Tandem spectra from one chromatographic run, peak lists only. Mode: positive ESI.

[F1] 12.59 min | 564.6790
    564.6797	999
    397.2469	44
    243.1511	43
    199.1253	33
    463.2759	31
    175.0955	31
    324.2034	23
    265.1651	22
    308.1816	20
    221.1409	18

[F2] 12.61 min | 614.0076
    614.0076	999
    594.0167	21
    608.0956	19
    166.0925	17
    606.5433	17
    609.9264	17
    594.6958	17
    594.6686	15
    133.0873	13
    545.3333	11

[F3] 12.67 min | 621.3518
    621.3516	999
    133.0869	41
    607.0261	29
    615.2935	26
    507.2859	22
    601.6905	22
    601.3615	21
    89.0603	21
    615.3820	20
    277.8113	17

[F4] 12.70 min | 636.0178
    636.0230	999
    614.3428	49
    616.3698	31
    616.0344	29
    89.0598	28
    621.3387	26
    263.1392	25
    133.0844	24
    571.3860	24
    632.3848	24

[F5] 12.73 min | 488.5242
    488.5209	999
    473.2798	35
    484.7722	31
    483.5245	25
    477.9985	20
    102.0664	17
    133.0865	15
    473.5345	14
    292.8383	13
    89.0564	13

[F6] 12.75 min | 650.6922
    650.6937	999
    630.7085	59
    629.0152	50
    631.0419	41
    636.0121	36
    133.0850	28
    335.8842	26
    647.9710	25
    569.8493	24
    647.3231	24

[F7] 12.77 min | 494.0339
    89.0604	999
    67.0160	476
    133.0857	464
    80.0562	325
    144.0780	285
    177.1122	231
    166.0882	186
    111.0430	177
    131.0619	176
    124.0830	176

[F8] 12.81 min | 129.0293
    97.0053	999
    79.0135	285
    56.9413	155
    52.9489	128
    68.9835	96
    56.9662	89
    107.0090	64
    72.9358	57
    100.9497	52
    84.9583	47

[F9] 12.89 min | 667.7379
    667.7358	999
    177.1124	38
    663.5583	25
    663.6266	25
    133.0857	20
    551.8298	19
    175.1006	17
    265.1643	14
    594.0197	13
    543.9980	13

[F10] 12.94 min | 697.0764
    697.0798	999
    693.3617	48
    695.5211	26
    683.4768	24
    133.0877	23
    441.2615	19
    690.3477	18
    633.3679	18
    221.1415	16
    287.1382	14

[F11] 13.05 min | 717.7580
    717.7559	999
    606.9866	39
    715.6658	38
    89.0601	37
    715.1310	27
    133.0843	26
    679.4268	23
    83.0467	23
    712.4073	22
    696.7285	17

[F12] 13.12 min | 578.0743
    578.0738	999
    89.0597	120
    133.0851	68
    67.0147	60
    177.1140	49
    144.0769	39
    168.1049	37
    83.0493	37
    537.2931	36
    102.0684	33

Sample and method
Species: Mus musculus
Acquired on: 6545 Q-TOF LC/MS
Extract: chloroform-methanol-water (1:3:1)
Latitude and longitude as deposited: 40.00 N, 83.02 W
Health: ARDS model
Material: bronchoalveolar lavage fluid
Treatment: LPS ARDS plus IL4 engineered EVs
Dataset: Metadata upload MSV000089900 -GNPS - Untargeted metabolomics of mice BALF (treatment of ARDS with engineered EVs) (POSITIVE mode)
